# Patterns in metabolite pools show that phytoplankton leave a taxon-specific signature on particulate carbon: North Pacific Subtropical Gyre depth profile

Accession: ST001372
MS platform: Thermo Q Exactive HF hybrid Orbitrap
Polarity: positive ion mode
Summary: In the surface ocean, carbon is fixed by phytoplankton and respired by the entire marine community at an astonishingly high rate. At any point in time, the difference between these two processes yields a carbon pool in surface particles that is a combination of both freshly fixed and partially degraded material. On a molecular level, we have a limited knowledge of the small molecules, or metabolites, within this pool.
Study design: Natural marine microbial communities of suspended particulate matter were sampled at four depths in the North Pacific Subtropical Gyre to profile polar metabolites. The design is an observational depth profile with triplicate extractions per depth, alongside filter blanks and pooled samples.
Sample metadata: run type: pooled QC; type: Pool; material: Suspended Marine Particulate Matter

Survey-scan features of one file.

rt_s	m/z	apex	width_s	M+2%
129	204.088	2.9e4	3	-
130	136.062	2.4e5	3	-
130	358.208	2.8e4	3	-
130	110.522	2.3e4	20	-
130	136.076	3.7e4	6	-
130	393.173	3.6e4	9	-
130	347.132	3.2e4	5	-
131	351.214	2.8e4	4	-
131	249.158	2.6e4	3	-
131	137.071	2.5e4	127	-
132	227.176	2.8e5	4	-
133	265.155	4.2e4	5	-
134	259.148	2.3e4	9	-
134	338.181	3.1e4	5	-
134	98.048	2.3e4	129	-
134	360.163	2.3e4	2	-
135	136.062	1.9e5	5	-
135	249.133	4.2e4	4	-
135	294.191	3.9e4	3	-
135	271.115	2.2e5	4	-
135	266.160	2.8e4	3	-
135	269.100	3.8e4	5	-
136	229.107	5.5e4	8	-
136	155.993	3.2e4	9	-
137	169.564	2.2e4	11	-
137	92.035	2.2e4	117	-
138	245.186	2.7e5	6	-
138	216.096	1.0e5	36	-
138	157.086	2.7e4	27	-
138	180.575	2.6e4	13	-
139	198.124	2.3e4	16	-
139	97.029	2.2e4	21	-
140	142.052	3.0e4	1	-
140	188.563	2.4e4	32	-
140	147.099	1.2e5	2	-
140	214.900	2.6e4	21	-
140	171.101	2.2e4	1	-
141	136.062	1.8e5	2	-
141	214.115	4.9e4	14	-
141	352.187	3.2e4	3	-
141	168.113	8.0e4	157	-
141	118.069	3.6e4	21	-
141	137.988	2.3e4	29	-
141	241.216	2.3e4	138	-
141	164.126	5.2e4	1	-
141	177.087	3.7e4	94	-
141	158.129	2.6e4	108	-
141	157.061	2.3e4	100	-
141	171.101	2.2e4	2	-
142	180.119	4.3e4	3	-
142	121.095	2.9e4	3	-
142	181.127	2.2e5	4	-
142	164.101	1.2e5	4	-
142	166.136	1.1e5	3	-
142	197.123	7.9e4	4	-
142	133.086	6.0e4	4	-
142	163.117	5.3e4	4	-
142	179.112	3.8e4	3	-
142	594.446	2.7e4	3	-
142	213.078	2.4e4	81	-
142	134.094	4.6e4	3	-
142	180.096	3.8e4	120	-
142	146.094	3.5e4	2	-
142	123.044	2.6e4	4	-
142	159.027	2.2e4	67	-
143	116.107	5.0e4	11	-
143	295.166	7.9e4	6	-
143	151.092	3.0e4	10	-
143	191.129	2.2e4	37	-
145	136.062	1.9e5	3	-
145	177.055	2.9e4	34	-
145	347.168	5.1e4	4	-
146	136.062	1.9e5	3	-
146	118.069	3.2e4	8	-
146	265.155	1.4e5	5	-
147	190.072	3.0e4	4	-
149	142.052	2.8e4	4	-
150	202.180	2.4e4	3	-
151	136.062	1.8e5	7	-
151	152.057	8.9e4	4	-
153	245.186	2.4e5	5	-
154	142.052	2.3e4	4	-
154	295.165	9.7e4	5	-
154	118.069	3.1e4	2	-
156	290.160	1.3e5	4	-
156	216.096	1.1e5	23	-
156	171.102	2.6e4	12	-
156	213.284	2.6e4	18	-
156	214.900	2.4e4	18	-
157	153.077	3.7e4	174	-
157	104.090	2.4e4	95	-
157	206.068	2.8e4	4	-
158	238.130	3.4e4	133	-
158	359.134	3.2e4	14	-
158	216.096	1.0e5	11	-
159	96.056	3.8e4	177	-
159	303.176	2.2e4	7	-
160	144.066	2.4e4	3	-
160	167.549	2.4e4	5	-
160	299.258	2.3e4	117	-
160	131.974	2.6e5	203	-
160	111.045	2.2e5	1	-
160	123.056	1.6e5	131	-
160	113.024	1.6e5	1	-
160	159.969	1.3e5	148	-
160	110.061	1.2e5	3	-
160	141.047	1.2e5	1	-
160	96.045	9.8e4	2	-
160	159.011	7.6e4	3	-
160	109.029	7.1e4	2	-
160	129.055	6.8e4	3	-
160	126.055	6.2e4	2	-
160	123.117	4.7e4	7	-
160	167.056	4.1e4	4	-
160	90.948	3.4e4	133	-
160	141.055	3.3e4	7	-
160	145.050	3.2e4	30	-
160	107.086	3.1e4	143	-
160	149.045	3.1e4	7	-
160	138.055	2.8e4	10	-
160	97.029	2.8e4	15	-
160	135.081	2.8e4	141	-
160	121.102	2.7e4	161	-
160	137.096	2.6e4	106	-
160	118.123	2.6e4	34	-
160	169.097	2.5e4	89	-
160	142.086	2.4e4	54	-
160	110.522	2.4e4	13	-
160	122.060	2.2e4	5	-
160	133.101	2.2e4	95	-
161	131.045	5.5e4	137	-
161	292.129	3.5e4	5	-
161	142.052	2.3e4	5	-
162	370.695	4.2e4	5	-
162	180.575	2.2e4	9	-
163	326.218	6.6e4	4	-
164	303.142	1.3e5	4	-
164	298.186	5.5e4	4	-
164	118.069	3.2e4	3	-
164	281.160	8.7e4	4	-
164	287.190	3.3e4	4	-
165	444.163	4.1e4	5	-
165	361.147	2.4e5	6	-
165	384.223	1.1e5	6	-
165	171.101	2.2e4	11	-
165	97.065	5.5e4	11	-
165	171.138	4.3e4	7	-
166	356.192	1.7e5	6	-
167	148.977	1.0e5	181	-
167	416.286	3.1e4	4	-
167	213.284	2.4e4	9	-
167	214.900	2.2e4	9	-
167	135.077	9.7e4	154	-
167	371.228	5.3e4	5	-
167	262.119	3.6e4	4	-
167	385.226	2.2e4	5	-
167	393.210	4.4e4	4	-
167	154.061	2.9e4	128	-
168	136.062	1.8e5	9	-
168	388.254	8.5e4	4	-
168	175.108	2.3e4	54	-
168	295.166	6.2e4	5	-
168	400.254	3.5e4	7	-
168	148.080	2.8e4	110	-
168	202.083	2.4e4	77	-
169	119.045	2.2e4	69	-
169	216.095	8.9e4	10	-
169	115.123	2.8e4	132	-
169	377.179	8.7e4	7	-
169	372.223	5.7e4	7	-
171	284.140	2.5e4	4	-
172	355.197	5.0e4	7	-
172	108.056	2.2e4	86	-
173	216.096	1.0e5	11	-
174	176.972	5.5e4	244	-
174	345.145	3.3e4	5	-
174	313.128	3.2e4	6	-
174	329.135	2.7e4	5	-
174	402.234	2.7e4	4	-
174	114.972	2.8e4	145	-
174	100.040	2.0e5	162	-
175	169.123	3.0e4	35	-
175	118.069	3.0e4	8	-
175	362.150	2.8e4	7	-
175	260.222	2.6e4	4	-
176	339.165	6.4e4	8	-
176	321.519	2.7e4	7	-
177	356.192	1.1e5	7	-
177	276.134	3.6e4	6	-
177	220.083	2.6e4	2	-
177	136.062	1.7e5	1	-
177	104.035	4.1e4	110	-
177	143.045	3.4e4	147	-
178	134.064	2.8e4	6	-
178	141.959	1.9e5	162	-
178	128.107	1.1e5	188	-
178	111.081	3.5e4	62	-
178	90.526	2.3e4	7	-
178	99.045	2.8e5	4	-
179	266.160	2.0e5	4	-
179	325.176	3.9e4	4	-
179	114.965	2.8e4	196	-
179	292.176	2.5e4	3	-
179	132.085	9.9e4	127	-
179	132.077	4.5e4	79	-
179	171.077	3.2e4	93	-
180	208.191	4.8e4	6	-
180	151.091	2.8e4	2	-
181	329.121	2.2e4	6	-
181	243.183	5.4e4	5	-
181	186.088	7.7e4	152	-
181	273.131	2.8e4	4	-
182	216.096	1.0e5	4	-
182	289.128	7.5e4	6	-
182	107.071	1.0e5	9	-
182	255.232	3.9e4	190	-
182	359.134	2.6e4	22	-
182	196.091	1.3e5	6	-
182	151.112	2.5e4	140	-
183	218.073	5.5e4	5	-
183	97.065	5.3e4	22	-
183	190.119	2.9e4	92	-
183	165.046	2.3e4	17	-
183	136.062	1.9e5	10	-
183	216.096	1.2e5	3	-
183	145.097	9.6e4	140	-
183	228.105	3.1e4	133	-
183	213.284	3.1e4	9	-
183	214.900	2.7e4	8	-
183	187.119	2.4e4	113	-
183	150.085	1.7e5	6	-
183	120.056	3.5e4	177	-
184	448.351	5.4e4	125	-
184	170.093	1.5e5	150	-
184	161.092	4.1e4	123	-
184	200.972	3.4e4	334	-
185	104.071	1.1e5	171	-
185	163.071	8.0e4	122	-
185	144.077	7.8e4	164	-
185	91.051	5.6e4	114	-
185	186.124	3.2e4	144	-
185	149.056	2.2e4	77	-
185	133.097	1.8e5	146	-
185	102.055	1.8e5	155	-
185	144.113	1.7e5	160	-
185	172.108	1.6e5	135	-
185	116.082	1.3e5	171	-
185	134.045	9.5e4	118	-
185	130.134	9.0e4	169	-
185	141.066	6.1e4	156	-
185	146.093	5.7e4	73	-
185	174.088	5.3e4	121	-
185	149.092	5.2e4	108	-
185	176.103	3.6e4	91	-
186	114.067	3.5e5	170	-
186	216.095	1.2e5	8	-
186	118.050	9.4e4	140	-
186	96.081	9.1e4	173	-
186	106.050	6.8e4	126	-
186	102.075	4.9e4	161	-
186	214.115	4.9e4	4	-
186	134.081	2.4e4	87	-
186	133.061	1.1e5	152	-
186	188.103	6.9e4	122	-
186	185.104	3.4e4	119	-
187	103.051	7.9e4	158	-
187	222.099	6.1e4	4	-
187	118.069	3.4e4	3	-
187	170.985	3.0e4	125	-
187	447.347	1.5e5	186	-
187	457.112	5.2e4	5	-
188	159.113	3.5e4	148	-
188	141.102	2.6e4	134	-
188	90.056	4.2e4	112	-
188	445.121	3.0e4	160	-
188	115.964	5.7e4	209	-
188	271.227	3.3e4	152	-
188	306.708	3.0e4	9	-
188	162.087	2.9e4	113	-
189	141.047	8.4e4	2	-
189	172.072	3.3e4	134	-
189	332.218	3.1e4	5	-
189	145.050	2.5e4	41	-
189	201.135	2.2e4	96	-
189	117.066	3.2e5	170	-
189	159.077	5.2e4	142	-
189	175.071	4.0e4	102	-
189	101.108	3.4e4	157	-
190	127.087	2.7e5	171	-
190	115.051	1.6e5	175	-
190	111.056	1.1e5	171	-
190	174.124	5.6e4	131	-
190	204.098	2.2e4	75	-
190	439.102	1.0e5	4	-
190	99.075	3.6e4	127	-
190	101.035	2.2e4	96	-
191	216.096	1.2e5	11	-
191	99.513	3.3e4	101	-
191	214.115	4.4e4	11	-
191	211.119	4.3e4	122	-
191	118.098	2.5e4	85	-
191	97.029	2.2e4	13	-
191	119.086	3.2e4	190	-
191	121.065	2.3e4	128	-
192	136.062	2.0e5	3	-
192	161.056	3.8e4	116	-
192	118.069	3.5e4	8	-
192	372.101	2.6e4	24	-
192	221.170	6.4e4	5	-
192	160.072	2.4e4	108	-
193	375.214	5.4e4	5	-
194	100.087	2.4e5	177	-
194	158.093	1.3e5	158	-
194	117.103	5.1e4	179	-
194	143.101	2.7e4	140	-
194	153.102	2.6e4	99	-
194	171.088	2.3e4	130	-
194	243.207	1.3e5	4	-
194	334.140	8.8e4	6	-
195	393.153	5.3e4	4	-
195	173.092	5.0e4	121	-
195	141.085	3.8e4	140	-
195	136.062	1.9e5	3	-
195	129.102	1.3e5	172	-
195	185.140	5.2e4	146	-
195	213.135	2.5e4	102	-
196	316.223	2.7e4	6	-
196	302.208	3.9e4	6	-
196	100.051	3.4e4	176	-
197	130.061	7.4e4	155	-
197	123.044	4.2e4	13	-
198	170.129	4.1e4	140	-
198	113.071	2.8e5	180	-
198	156.077	1.1e5	157	-
198	102.067	4.5e4	134	-
198	130.069	2.6e4	116	-
199	136.062	1.9e5	3	-
199	198.124	2.5e4	79	-
199	168.077	5.1e4	141	-
199	433.532	4.8e4	33	-
200	865.052	2.7e4	25	-
200	110.522	2.3e4	15	-
201	120.024	5.2e4	190	-
201	353.121	2.6e4	4	-
201	139.982	4.3e4	203	-
202	313.128	5.9e4	6	-
202	376.197	2.7e4	9	-
202	352.187	2.2e4	6	-
203	130.967	8.6e4	222	-
204	111.081	2.6e4	7	-
204	184.108	5.4e4	130	-
204	358.209	5.2e4	4	-
206	433.030	1.6e5	47	-
206	151.033	7.7e4	4	-
207	113.108	2.6e5	165	-
207	167.028	2.1e5	4	-
207	115.087	1.8e5	160	-
207	155.093	8.7e4	160	-
207	119.061	5.3e4	4	-
207	96.069	3.2e4	139	-
208	111.081	2.6e4	6	-
208	373.245	2.4e4	5	-
209	195.088	1.3e5	238	-
209	172.153	5.1e4	24	-
209	366.203	3.6e4	5	-
209	98.097	3.2e4	169	-
209	216.096	1.4e5	18	-
209	198.185	1.1e5	18	-
209	181.109	8.5e4	141	-
209	339.069	6.2e4	25	-
209	255.011	6.1e4	15	-
209	199.119	4.1e4	138	-
209	182.093	3.4e4	140	-
209	399.347	2.5e4	128	-
209	239.034	2.4e4	9	-
209	354.034	2.4e4	22	-
209	216.094	9.7e4	24	-
209	214.064	5.5e4	10	-
209	184.540	3.9e4	54	-
209	213.160	2.7e4	55	-
210	159.031	1.7e5	165	-
210	217.089	1.4e5	162	-
210	187.127	8.3e4	11	-
210	186.185	5.8e4	22	-
210	332.218	4.4e4	5	-
210	812.141	2.8e4	44	-
210	196.550	2.4e4	5	-
210	269.211	2.3e4	133	-
210	490.757	2.3e4	4	-
210	228.232	6.5e4	19	-
210	214.115	4.7e4	12	-
210	171.124	3.2e4	64	-
210	158.003	2.8e4	208	-
210	177.055	2.8e4	18	-
210	237.001	2.2e4	20	-
211	99.092	2.0e5	162	-
211	139.098	2.0e5	162	-
211	153.114	6.7e4	65	-
211	213.284	3.1e4	19	-
211	191.129	3.1e4	37	-
